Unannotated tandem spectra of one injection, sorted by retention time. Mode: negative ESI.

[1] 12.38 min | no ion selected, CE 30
55.3801;10.6
59.0158;90.0
72.3608;10.6
78.9541;10.6
79.8777;10.6
86.0613;10.6
87.0495;15.9
92.9276;10.6
97.0704;10.6
102.9587;31.8
112.9853;100.0
119.0363;26.5
126.9979;21.2
146.9690;15.9
157.0007;15.9
173.0103;21.2
223.0110;15.9
248.9490;15.9

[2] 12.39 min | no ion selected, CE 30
59.0138;100.0
71.0540;27.8
80.7673;11.1
85.3604;11.1
100.9245;11.1
102.9579;50.8
112.9811;50.0
118.0361;11.1
119.0390;22.2
122.6503;11.1
126.9981;22.2
141.0135;22.2
156.9814;27.8
176.3399;11.1
177.9474;11.1
184.0958;22.2
194.9758;11.1
222.1342;16.7

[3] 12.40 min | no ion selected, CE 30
59.0156;100.0
59.7834;13.3
68.9925;13.3
78.9616;20.0
86.0677;13.3
87.0111;13.3
91.0457;20.0
92.9214;13.3
100.9309;13.3
102.9631;40.0
104.9543;33.3
110.0381;13.3
112.9861;93.3
119.0378;20.0
126.9969;20.0
190.0543;20.0
236.0904;26.7
310.7331;20.0

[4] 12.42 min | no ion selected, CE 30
59.0160;100.0
63.0444;10.3
67.3389;10.3
68.9977;10.3
78.9656;10.3
89.0278;10.3
96.9646;15.4
97.4925;10.3
100.9309;10.3
102.9563;33.6
109.0526;10.3
112.9864;82.2
119.9461;15.4
130.0992;15.4
141.0102;15.4
157.0112;15.4
209.0905;15.4
238.1260;15.4

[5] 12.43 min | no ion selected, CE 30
59.0152;100.0
61.9841;9.1
68.9977;18.2
89.0241;22.0
92.9275;9.1
94.9261;18.2
95.7907;9.1
96.9547;9.1
104.1794;9.1
107.1838;9.1
111.0113;9.1
112.9877;77.3
113.9936;9.1
119.0402;27.3
127.0001;31.8
168.9821;13.6
209.0798;31.8
371.1187;18.2

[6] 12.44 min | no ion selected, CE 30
59.0148;100.0
78.9580;15.4
89.0245;7.7
92.9275;7.7
93.8343;7.7
96.9674;7.7
99.0403;11.5
102.9571;19.2
103.0597;7.7
104.9596;11.5
112.9901;35.4
127.0045;15.4
168.9797;11.5
194.9924;11.5
209.0822;30.8
216.9928;11.5
330.1146;11.5
371.1364;23.1

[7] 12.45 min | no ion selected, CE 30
59.0135;100.0
65.2506;10.9
87.6242;10.9
89.0203;21.9
94.9201;16.4
96.9644;10.9
100.9404;10.9
102.9721;21.9
104.9556;32.4
112.9843;76.5
115.0447;10.9
125.0613;16.4
126.9920;23.5
141.0171;43.7
193.0789;21.9
209.0858;21.9
235.0054;16.4
249.0097;12.4

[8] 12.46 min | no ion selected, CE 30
59.0129;100.0
81.2122;11.1
84.3934;11.1
87.0438;11.1
91.0094;11.1
92.9252;22.2
96.0860;11.1
98.0708;16.7
98.1040;11.1
100.0383;11.1
101.0171;11.1
101.3963;11.1
102.9562;22.2
112.9835;72.2
127.0012;38.9
141.0234;16.7
184.1200;22.2
209.0812;22.2

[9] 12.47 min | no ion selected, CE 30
51.5221;8.7
59.0131;100.0
60.2275;8.7
78.9570;8.7
85.1731;8.7
92.3875;8.7
94.9368;13.0
100.9278;8.7
101.0266;8.7
102.9594;17.4
112.9863;73.9
116.9737;13.0
127.0007;30.4
209.0891;17.4
216.9925;14.4
248.9748;17.4
330.1264;13.0
627.9857;13.0

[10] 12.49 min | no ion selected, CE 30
59.0162;100.0
59.1597;6.7
59.2156;6.7
60.0234;6.7
86.0677;6.7
92.9239;13.3
96.9614;6.7
100.8162;6.7
100.8991;6.7
102.9572;13.3
104.9592;16.7
112.9830;33.3
113.0647;6.7
141.0181;13.3
146.9784;10.0
209.0813;13.3
326.1781;10.0
383.1725;10.0

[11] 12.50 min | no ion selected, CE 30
59.0156;100.0
62.5296;13.0
68.9925;13.0
83.0478;13.0
87.0053;13.0
87.0438;13.0
96.9645;13.0
102.9599;32.4
104.9537;13.0
111.0313;13.0
112.9568;13.0
112.9850;71.4
119.0308;26.0
127.0006;45.4
141.0160;19.5
147.0125;19.5
158.9733;19.5
301.1658;19.5

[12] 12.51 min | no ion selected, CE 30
59.0141;100.0
62.3241;11.8
92.9338;11.8
96.9614;11.8
102.9539;33.9
103.0501;11.8
104.9524;17.7
112.9842;52.9
118.9713;17.7
119.0263;11.8
119.9550;11.8
120.4029;11.8
126.9992;17.8
140.1062;11.8
141.0291;33.6
157.0808;17.7
174.9996;29.4
341.0894;17.7

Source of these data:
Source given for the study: Drosophila melanogaster
Mass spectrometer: Waters Xevo QTofMS
Study: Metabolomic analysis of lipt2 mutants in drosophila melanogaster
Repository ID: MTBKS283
